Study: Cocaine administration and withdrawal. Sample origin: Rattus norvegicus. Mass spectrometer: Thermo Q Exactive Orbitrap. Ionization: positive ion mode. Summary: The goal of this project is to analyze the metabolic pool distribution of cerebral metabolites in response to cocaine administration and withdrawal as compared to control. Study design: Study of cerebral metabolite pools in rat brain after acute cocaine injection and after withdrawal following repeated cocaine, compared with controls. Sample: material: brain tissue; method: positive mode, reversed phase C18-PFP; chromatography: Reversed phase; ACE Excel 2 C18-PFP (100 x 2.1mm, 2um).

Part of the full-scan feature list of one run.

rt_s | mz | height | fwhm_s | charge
154 | 630.5 | 2.8e4 | 5 | -
154 | 364.2 | 1.3e5 | 2 | -
154 | 363.3 | 1.3e5 | 2 | -
154 | 446.8 | 1.2e5 | 4 | -
154 | 512.5 | 8.8e4 | 3 | -
154 | 190.2 | 6.7e4 | 3 | -
154 | 586.8 | 6.4e4 | 1 | -
154 | 767.6 | 6.2e4 | 3 | -
154 | 586.0 | 5.4e4 | 5 | -
154 | 442.3 | 4.6e4 | 3 | -
154 | 556.6 | 4.6e4 | 3 | -
154 | 584.7 | 4.5e4 | 3 | -
154 | 617.4 | 4.1e4 | 3 | -
154 | 674.8 | 3.5e4 | 3 | 1
154 | 221.2 | 3.5e4 | 2 | -
154 | 265.2 | 3.0e4 | 4 | -
154 | 563.7 | 3.0e4 | 4 | -
154 | 435.8 | 2.9e4 | 4 | -
154 | 628.9 | 2.7e4 | 2 | -
155 | 375.0 | 1.2e5 | 3 | 1
155 | 574.9 | 1.2e5 | 2 | 1
155 | 572.8 | 1.1e5 | 2 | -
155 | 817.8 | 1.0e5 | 1 | 1
155 | 545.5 | 9.1e4 | 1 | 1
155 | 634.3 | 6.6e4 | 3 | -
155 | 600.5 | 6.3e4 | 3 | -
155 | 582.6 | 5.9e4 | 2 | -
155 | 374.1 | 5.6e4 | 2 | -
155 | 564.8 | 5.4e4 | 2 | -
155 | 768.8 | 5.0e4 | 3 | 1
155 | 584.0 | 4.7e4 | 4 | -
155 | 581.7 | 4.4e4 | 2 | -
155 | 598.8 | 3.6e4 | 7 | -
155 | 667.0 | 3.5e4 | 2 | -
155 | 708.1 | 3.2e4 | 3 | -
155 | 404.9 | 3.0e4 | 3 | -
155 | 561.0 | 2.9e4 | 4 | -
155 | 729.0 | 2.9e4 | 3 | -
155 | 579.1 | 2.8e4 | 3 | -
155 | 591.1 | 1.1e5 | 2 | -
155 | 444.9 | 8.7e4 | 3 | -
155 | 590.0 | 8.7e4 | 3 | -
155 | 667.7 | 6.3e4 | 2 | -
155 | 597.0 | 5.8e4 | 3 | -
155 | 588.8 | 3.8e4 | 2 | -
155 | 670.2 | 3.5e4 | 4 | -
155 | 748.9 | 2.7e4 | 2 | -
156 | 592.1 | 1.0e5 | 3 | 1
156 | 576.9 | 7.9e4 | 2 | 1
156 | 400.8 | 7.1e4 | 2 | -
156 | 390.1 | 7.1e4 | 5 | -
156 | 384.5 | 6.9e4 | 3 | -
156 | 110.2 | 6.9e4 | 2 | -
156 | 622.9 | 6.2e4 | 3 | 1
156 | 614.9 | 5.5e4 | 2 | -
156 | 444.2 | 5.4e4 | 2 | -
156 | 605.1 | 5.2e4 | 2 | -
156 | 714.4 | 5.2e4 | 2 | 1
156 | 413.2 | 4.4e4 | 2 | -
156 | 708.6 | 4.4e4 | 3 | -
156 | 245.0 | 4.2e4 | 2 | -
156 | 596.4 | 4.1e4 | 4 | -
156 | 616.8 | 3.8e4 | 2 | -
156 | 274.1 | 3.4e4 | 2 | -
156 | 702.5 | 3.0e4 | 5 | -
156 | 728.6 | 2.8e4 | 3 | 1
156 | 541.0 | 2.8e4 | 5 | -
156 | 694.9 | 2.7e4 | 3 | -
156 | 776.2 | 2.7e4 | 3 | -
156 | 531.7 | 9.8e4 | 4 | -
156 | 316.0 | 8.3e4 | 2 | 1
156 | 481.0 | 7.7e4 | 4 | -
156 | 217.1 | 7.4e4 | 2 | -
156 | 721.0 | 5.3e4 | 7 | 1
156 | 399.0 | 4.7e4 | 3 | -
156 | 302.0 | 4.6e4 | 3 | -
156 | 541.6 | 4.5e4 | 2 | -
156 | 612.1 | 4.5e4 | 3 | -
156 | 814.1 | 4.1e4 | 4 | -
156 | 713.7 | 4.1e4 | 4 | -
156 | 652.8 | 4.0e4 | 2 | -
156 | 707.4 | 3.9e4 | 2 | -
156 | 754.3 | 3.7e4 | 2 | -
156 | 677.1 | 3.6e4 | 2 | -
156 | 291.2 | 3.5e4 | 2 | -
156 | 706.7 | 3.4e4 | 5 | -
156 | 701.6 | 3.3e4 | 2 | -
156 | 589.5 | 3.2e4 | 5 | -
156 | 455.9 | 3.2e4 | 2 | -
156 | 800.0 | 3.2e4 | 3 | 1
156 | 770.9 | 2.8e4 | 4 | -
157 | 648.2 | 1.1e5 | 2 | 1
157 | 585.3 | 5.7e4 | 5 | -
157 | 755.4 | 5.7e4 | 4 | -
157 | 709.6 | 5.6e4 | 3 | -
157 | 318.2 | 3.8e4 | 1 | -
157 | 801.9 | 3.6e4 | 2 | -
157 | 653.7 | 3.3e4 | 2 | -
157 | 432.5 | 1.1e5 | 6 | -
157 | 947.6 | 8.5e4 | 2 | 1
157 | 194.2 | 7.6e4 | 4 | -
157 | 321.1 | 2.6e4 | 2 | -
157 | 717.3 | 4.3e4 | 4 | -
157 | 756.0 | 4.2e4 | 3 | -
157 | 174.1 | 3.9e4 | 7 | -
157 | 956.1 | 3.4e4 | 4 | -
158 | 717.8 | 1.1e5 | 2 | -
158 | 711.9 | 8.7e4 | 3 | -
158 | 158.2 | 6.1e4 | 2 | -
158 | 453.7 | 4.9e4 | 3 | 1
158 | 607.4 | 4.0e4 | 2 | -
158 | 635.5 | 2.8e4 | 4 | -
158 | 415.7 | 1.3e5 | 2 | 1
158 | 311.3 | 8.4e4 | 2 | -
158 | 712.3 | 7.6e4 | 2 | -
158 | 333.1 | 6.7e4 | 2 | -
158 | 312.3 | 5.6e4 | 2 | -
158 | 911.5 | 4.1e4 | 3 | -
158 | 955.8 | 3.4e4 | 3 | -
158 | 775.2 | 3.2e4 | 2 | -
159 | 900.3 | 1.0e5 | 2 | 1
159 | 600.3 | 9.7e4 | 2 | 1
159 | 534.0 | 8.1e4 | 3 | 1
159 | 356.3 | 7.3e4 | 2 | -
159 | 400.0 | 6.9e4 | 3 | -
159 | 899.4 | 5.7e4 | 2 | -
159 | 515.2 | 3.6e4 | 3 | -
159 | 852.8 | 1.1e5 | 2 | 1
159 | 724.9 | 1.1e5 | 2 | -
159 | 622.8 | 7.0e4 | 4 | -
159 | 899.9 | 6.9e4 | 2 | 1
159 | 467.5 | 4.9e4 | 3 | -
159 | 872.2 | 4.1e4 | 2 | 1
159 | 587.7 | 4.1e4 | 4 | -
159 | 228.3 | 4.0e4 | 4 | -
159 | 410.4 | 3.5e4 | 2 | -
159 | 642.5 | 3.0e4 | 1 | -
159 | 514.6 | 2.9e4 | 3 | -
159 | 681.9 | 2.7e4 | 4 | -
159 | 524.0 | 1.1e5 | 2 | -
159 | 580.3 | 7.8e4 | 4 | -
159 | 568.5 | 7.0e4 | 5 | -
159 | 527.1 | 5.8e4 | 2 | -
159 | 327.2 | 5.6e4 | 2 | -
159 | 349.3 | 4.4e4 | 2 | -
159 | 623.3 | 3.7e4 | 4 | -
159 | 599.9 | 3.3e4 | 5 | -
159 | 872.6 | 3.1e4 | 4 | -
160 | 526.3 | 7.8e4 | 2 | -
160 | 705.7 | 3.4e4 | 2 | -
160 | 161.1 | 3.4e4 | 8 | -
160 | 784.7 | 1.1e5 | 3 | 1
160 | 295.1 | 6.5e4 | 2 | 1
160 | 502.5 | 5.3e4 | 4 | -
160 | 523.4 | 5.0e4 | 2 | -
160 | 834.7 | 4.8e4 | 5 | 1
160 | 757.5 | 4.4e4 | 3 | -
160 | 209.1 | 4.2e4 | 8 | -
160 | 530.5 | 3.6e4 | 2 | -
160 | 854.1 | 3.0e4 | 3 | -
161 | 765.7 | 8.1e4 | 3 | -
161 | 224.1 | 5.3e4 | 2 | -
161 | 488.7 | 5.3e4 | 3 | -
161 | 94.9 | 3.8e4 | 3 | -
161 | 543.8 | 3.6e4 | 2 | -
161 | 650.8 | 3.4e4 | 2 | -
161 | 765.2 | 5.7e4 | 3 | 1
161 | 248.1 | 3.1e4 | 2 | -
161 | 241.1 | 2.9e4 | 1 | -
161 | 563.3 | 2.8e4 | 3 | -
161 | 160.1 | 2.8e4 | 9 | -
161 | 403.2 | 4.4e4 | 2 | -
161 | 451.3 | 4.3e4 | 2 | -
161 | 733.2 | 3.2e4 | 2 | -
161 | 565.9 | 2.9e4 | 4 | -
161 | 404.2 | 2.8e4 | 2 | -
162 | 429.8 | 5.0e4 | 2 | -
162 | 597.8 | 3.9e4 | 3 | -
162 | 148.2 | 3.5e4 | 7 | -
162 | 588.1 | 3.4e4 | 3 | -
162 | 539.4 | 3.2e4 | 4 | -
162 | 598.0 | 1.2e5 | 2 | -
162 | 674.3 | 8.4e4 | 4 | -
162 | 212.2 | 6.9e4 | 3 | -
162 | 558.1 | 4.1e4 | 2 | -
162 | 644.5 | 3.0e4 | 2 | -
162 | 645.6 | 2.9e4 | 3 | -
163 | 718.7 | 6.9e4 | 1 | -
163 | 577.8 | 5.2e4 | 3 | -
163 | 931.2 | 4.1e4 | 3 | -
163 | 313.0 | 3.8e4 | 4 | -
163 | 466.6 | 3.3e4 | 2 | -
163 | 470.0 | 2.8e4 | 3 | -
163 | 657.5 | 6.1e4 | 3 | -
163 | 876.3 | 4.4e4 | 1 | -
163 | 262.0 | 4.0e4 | 2 | -
163 | 613.8 | 3.5e4 | 2 | -
163 | 823.6 | 3.4e4 | 3 | -
163 | 514.2 | 3.1e4 | 2 | -
163 | 367.1 | 1.0e5 | 2 | -
